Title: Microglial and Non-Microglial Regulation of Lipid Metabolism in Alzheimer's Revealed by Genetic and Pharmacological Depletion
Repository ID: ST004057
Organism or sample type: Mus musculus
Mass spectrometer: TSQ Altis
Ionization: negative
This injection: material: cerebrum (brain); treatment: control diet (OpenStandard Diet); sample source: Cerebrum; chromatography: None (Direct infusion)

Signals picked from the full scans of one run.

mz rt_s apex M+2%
982.1 10 1.8e4 -
896.6 10 1.6e4 -
615.3 10 1.6e4 -
975.7 10 1.5e4 -
942.2 10 1.4e4 -
508.9 10 7.7e4 -
767.6 10 7.1e4 -
601.3 10 6.5e4 -
527.7 10 6.1e4 -
761.9 10 6.1e4 -
549.6 10 5.6e4 -
519.8 10 5.5e4 -
684.5 10 5.0e4 -
500.8 10 4.9e4 -
807.6 10 4.8e4 -
616.8 10 4.6e4 -
505.0 10 4.4e4 -
602.9 10 4.4e4 -
593.2 10 4.3e4 -
880.8 10 4.0e4 -
511.9 10 4.0e4 -
501.7 10 3.7e4 -
956.6 10 3.5e4 -
731.4 10 3.4e4 -
604.5 10 3.4e4 -
739.3 10 3.3e4 -
567.8 10 3.1e4 -
598.6 10 2.8e4 -
751.2 10 2.8e4 -
605.5 10 2.7e4 -
892.1 10 2.4e4 -
872.5 10 2.4e4 -
663.5 10 2.3e4 -
757.5 10 2.3e4 -
958.6 10 2.1e4 -
601.9 10 1.9e4 -
994.7 10 1.9e4 -
570.4 10 1.8e4 -
652.5 10 1.8e4 -
923.5 10 1.8e4 -
948.6 10 1.7e4 -
901.7 10 1.6e4 -
871.2 10 1.3e4 -
660.3 10 1.3e4 -
774.3 11 8.8e4 -
582.9 11 7.0e4 -
507.3 11 4.2e4 -
771.7 11 4.1e4 -
666.4 11 3.5e4 -
648.4 11 3.5e4 -
591.8 11 3.1e4 -
712.3 11 2.4e4 -
761.2 11 2.2e4 -
753.7 11 1.9e4 -
654.2 11 1.8e4 -
656.0 11 1.6e4 -
541.8 11 1.8e5 -
546.9 11 1.6e5 -
518.9 11 8.6e4 -
546.4 11 7.6e4 -
515.8 11 6.7e4 -
533.5 11 6.3e4 -
517.6 11 5.9e4 -
674.8 11 5.3e4 -
526.3 11 5.2e4 -
534.5 11 4.7e4 -
535.5 11 4.6e4 -
812.4 11 4.2e4 -
854.3 11 3.3e4 -
814.8 11 1.8e4 -
960.5 11 1.8e4 -
943.8 11 1.5e4 -
939.7 11 1.3e4 -
986.3 12 4.4e4 -
985.6 12 2.9e4 -
706.3 12 2.7e4 -
705.4 12 2.5e4 -
982.7 12 2.3e4 -
628.5 12 2.2e4 -
980.5 12 2.2e4 -
898.6 12 1.6e4 -
897.6 12 1.4e4 -
702.7 12 4.2e4 -
700.7 12 3.6e4 -
702.1 12 3.1e4 -
704.1 12 2.5e4 -
699.4 12 2.4e4 -
677.4 12 2.4e4 -
782.7 12 1.9e4 -
671.6 12 1.8e4 -
583.4 12 1.5e4 -
669.4 12 1.4e4 -
762.5 13 4.0e4 -
751.5 13 2.4e4 -
665.3 13 1.9e4 -
575.4 13 1.6e4 -
736.2 13 1.4e4 -
797.5 13 2.3e4 -
786.7 13 2.2e4 -
541.0 13 2.2e4 -
